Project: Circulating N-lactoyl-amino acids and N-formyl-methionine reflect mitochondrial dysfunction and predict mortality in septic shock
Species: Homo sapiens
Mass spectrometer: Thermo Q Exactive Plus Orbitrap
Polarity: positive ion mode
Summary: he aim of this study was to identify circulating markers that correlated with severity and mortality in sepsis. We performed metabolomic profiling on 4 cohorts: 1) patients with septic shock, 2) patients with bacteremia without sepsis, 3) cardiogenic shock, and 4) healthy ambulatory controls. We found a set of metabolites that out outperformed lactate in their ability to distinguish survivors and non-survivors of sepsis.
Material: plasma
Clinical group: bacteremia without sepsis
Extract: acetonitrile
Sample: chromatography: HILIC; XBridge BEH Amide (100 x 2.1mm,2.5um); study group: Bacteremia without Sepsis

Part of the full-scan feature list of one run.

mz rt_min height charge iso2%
146.060 2.32 2.5e4 - -
173.078 2.34 3.2e5 1 -
158.060 2.34 9.8e4 - -
197.001 2.34 4.7e4 - -
176.139 2.34 3.1e4 - -
558.295 2.36 2.1e5 1 -
175.048 2.36 9.9e4 - -
765.987 2.36 8.4e4 2 -
177.066 2.36 6.6e4 - -
777.988 2.36 4.5e4 2 -
274.183 2.36 4.1e4 - -
99.092 2.36 3.3e4 - -
618.246 2.36 3.0e4 - -
156.991 2.36 2.8e4 - -
412.284 2.36 2.5e4 - -
88.112 2.36 2.5e4 - -
316.248 2.38 7.8e5 1 -
502.292 2.38 7.5e5 1 -
478.293 2.38 7.1e5 1 -
314.232 2.38 5.9e5 1 -
454.293 2.38 5.8e5 1 -
482.360 2.38 5.0e5 1 10
104.107 2.38 4.8e5 - -
480.309 2.38 3.5e5 1 -
200.997 2.38 2.5e5 - -
416.316 2.38 1.8e5 1 -
127.087 2.38 1.6e5 - -
302.233 2.38 1.2e5 - -
603.298 2.38 8.6e4 - -
600.282 2.38 7.7e4 - -
552.378 2.38 7.4e4 1 -
532.280 2.38 6.2e4 - -
540.305 2.38 5.9e4 - -
168.113 2.38 5.3e4 - -
600.325 2.38 5.1e4 - -
230.175 2.38 5.0e4 - -
279.170 2.38 4.9e4 - -
585.260 2.38 4.4e4 - -
280.263 2.38 4.2e4 - -
548.275 2.38 4.2e4 - -
